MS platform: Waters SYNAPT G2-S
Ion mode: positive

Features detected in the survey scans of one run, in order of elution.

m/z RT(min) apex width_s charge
688.741 13.26 3.4e2 72 -
366.239 13.26 3.4e2 95 -
194.117 13.32 3.3e3 17 -
148.087 13.32 2.5e3 25 -
248.870 13.32 1.8e3 15 -
371.162 13.32 1.6e3 20 -
494.808 13.32 1.5e3 15 -
264.844 13.32 1.5e3 20 -
384.844 13.32 1.4e3 15 -
672.764 13.32 1.2e3 12 -
158.096 13.32 1.2e3 117 -
136.112 13.32 1.0e3 68 -
756.727 13.32 9.7e2 12 -
426.820 13.32 9.1e2 15 -
206.885 13.32 9.0e2 24 -
468.805 13.32 8.6e2 15 -
250.868 13.32 8.6e2 20 -
216.922 13.32 8.0e2 25 -
266.841 13.32 7.1e2 20 -
610.180 13.32 6.5e2 24 -
767.765 13.32 6.4e2 15 -
400.818 13.32 6.3e2 15 -
108.082 13.32 6.1e2 20 -
707.127 13.32 5.4e2 12 -
114.893 13.32 5.2e2 20 -
386.841 13.32 5.0e2 35 -
454.831 13.32 4.9e2 24 -
479.841 13.32 4.4e2 35 -
152.082 13.32 4.2e2 35 -
470.800 13.32 3.9e2 24 -
213.113 13.38 3.1e3 25 -
125.071 13.38 1.3e3 28 -
138.055 13.38 1.1e3 25 -
370.866 13.38 6.6e2 17 -
184.111 13.38 5.2e2 45 -
143.959 13.46 1.8e3 16 -
101.964 13.46 1.2e3 13 -
244.916 13.46 4.7e2 20 -
241.884 13.52 2.7e3 12 -
213.889 13.52 1.9e3 12 -
197.916 13.52 1.2e3 16 -
133.063 13.52 1.1e3 20 -
230.867 13.52 5.2e2 16 -
107.961 13.52 3.5e2 20 -
126.989 13.52 3.5e2 20 -
101.985 13.52 3.4e2 23 -
229.860 13.52 3.1e2 28 -
114.964 13.60 9.6e2 31 -
127.980 13.60 5.0e2 20 -
116.975 13.65 1.4e3 31 -
111.968 13.65 1.2e3 31 -
279.863 13.65 1.2e3 41 -
219.898 13.65 8.6e2 31 -
115.979 13.65 7.3e2 23 -
186.956 13.65 6.3e2 41 -
155.961 13.65 4.7e2 47 -
347.815 13.65 4.6e2 20 -
375.849 13.65 4.5e2 43 -
137.947 13.65 4.3e2 23 -
173.870 13.65 3.6e2 47 -
104.958 13.65 3.1e2 28 -
131.973 13.65 2.4e2 39 -
203.902 13.65 2.1e2 39 -
247.892 13.73 1.7e3 31 -
307.859 13.73 1.6e3 39 -
275.887 13.73 1.4e3 44 -
135.992 13.73 1.2e3 28 -
191.933 13.73 7.7e2 70 -
217.859 13.73 6.6e2 33 -
100.932 13.73 5.7e2 51 -
188.938 13.73 5.7e2 55 -
210.408 13.73 5.5e2 24 -
173.931 13.73 5.0e2 36 -
185.893 13.73 4.9e2 24 -
196.411 13.73 4.1e2 36 -
396.789 13.73 3.8e2 43 -
219.936 13.73 3.5e2 39 -
205.913 13.73 1.9e2 28 -
142.966 13.79 3.6e3 31 1
262.857 13.79 3.4e3 31 1
114.971 13.79 3.3e3 41 -
167.917 13.79 2.8e3 59 -
191.940 13.79 2.6e3 43 -
172.977 13.79 2.4e3 31 -
131.950 13.79 2.3e3 36 -
181.932 13.79 2.1e3 36 -
124.956 13.79 1.5e3 39 -
201.887 13.79 1.5e3 47 -
246.862 13.79 1.4e3 36 -
145.930 13.79 1.3e3 36 -
392.813 13.79 1.2e3 28 -
411.756 13.79 1.1e3 28 1
276.884 13.79 1.1e3 43 -
258.886 13.79 1.1e3 33 -
218.867 13.79 9.2e2 43 -
192.922 13.79 8.4e2 59 -
197.908 13.79 8.2e2 55 -
453.784 13.79 7.3e2 24 -
136.463 13.79 6.8e2 20 -
139.963 13.79 6.6e2 31 -
193.931 13.79 6.5e2 28 -
192.937 13.79 6.3e2 36 -
260.862 13.79 5.2e2 32 -
187.404 13.79 4.4e2 20 -
339.829 13.79 4.2e2 23 -
226.392 13.79 3.6e2 28 -
290.857 13.79 3.5e2 20 -
173.868 13.79 3.4e2 23 -
124.976 13.79 3.3e2 28 -
205.414 13.79 3.3e2 28 -
277.891 13.79 3.0e2 20 -
361.814 13.79 2.6e2 28 -
425.784 13.79 2.5e2 35 -
116.927 13.79 2.2e2 35 -
145.966 13.79 1.9e2 28 -
208.943 13.85 3.0e3 51 -
196.912 13.85 1.6e3 36 -
101.940 13.85 1.6e3 36 -
234.862 13.85 1.1e3 28 -
172.862 13.85 8.3e2 32 -
263.868 13.85 5.4e2 24 -
270.913 13.85 5.3e2 39 -
325.868 13.85 4.6e2 32 -
255.944 13.85 3.8e2 28 -
385.837 13.85 3.8e2 43 -
110.961 13.85 3.7e2 43 -
297.873 13.85 2.7e2 39 -
408.853 13.85 2.7e2 20 -
311.835 13.85 2.2e2 47 -
390.813 13.85 1.6e2 28 -
130.966 13.92 3.3e3 51 -
303.884 13.92 1.3e3 32 -
193.916 13.92 1.3e3 47 -
322.889 13.92 8.6e2 28 -
197.901 13.92 7.8e2 20 -
367.826 13.92 6.2e2 47 -
238.934 13.92 4.4e2 39 -
205.961 13.92 1.9e2 28 -
410.818 13.92 1.5e2 21 -
131.963 13.98 6.6e2 23 -
177.902 13.98 5.5e2 47 -
177.967 13.98 4.6e2 44 -
168.919 13.98 3.8e2 31 -
114.935 13.98 1.8e2 39 -
199.943 13.98 1.7e2 23 -
286.921 14.06 8.4e2 80 -
219.928 14.06 5.6e2 39 -
308.861 14.06 2.8e2 31 -
165.922 14.06 2.5e2 39 -
445.806 14.06 2.4e2 40 -
489.732 14.06 2.2e2 31 -
149.960 14.06 2.2e2 39 -
225.904 14.06 2.0e2 24 -
294.894 14.06 1.8e2 28 -
190.953 14.06 1.4e2 51 -
150.915 14.12 4.7e2 31 -
193.948 14.12 2.9e2 44 -
149.023 14.12 2.8e2 47 -
207.931 14.12 2.5e2 39 -
210.927 14.12 2.0e2 39 -
125.071 14.12 1.9e2 36 -
246.908 14.12 1.7e2 40 -
264.933 14.19 3.3e2 40 -
185.927 14.19 3.2e2 55 -
138.055 14.19 2.7e2 23 -
229.143 14.19 2.4e2 36 -
385.844 14.25 2.0e2 31 -
326.865 14.25 1.8e2 39 -
177.921 14.31 2.5e2 32 -
143.967 14.31 2.1e2 36 -
185.889 14.31 1.3e2 28 -
217.936 14.31 1.0e2 20 -
222.956 14.39 2.8e2 39 -
136.921 14.39 2.4e2 55 -
266.916 14.44 4.1e2 47 -
369.831 14.44 2.3e2 32 -
275.876 14.44 2.1e2 24 -
269.871 14.44 1.3e2 31 -
224.907 14.52 3.4e2 59 -
166.959 14.58 4.7e2 28 -
114.963 14.58 2.9e2 28 -
385.833 14.71 3.3e2 20 -
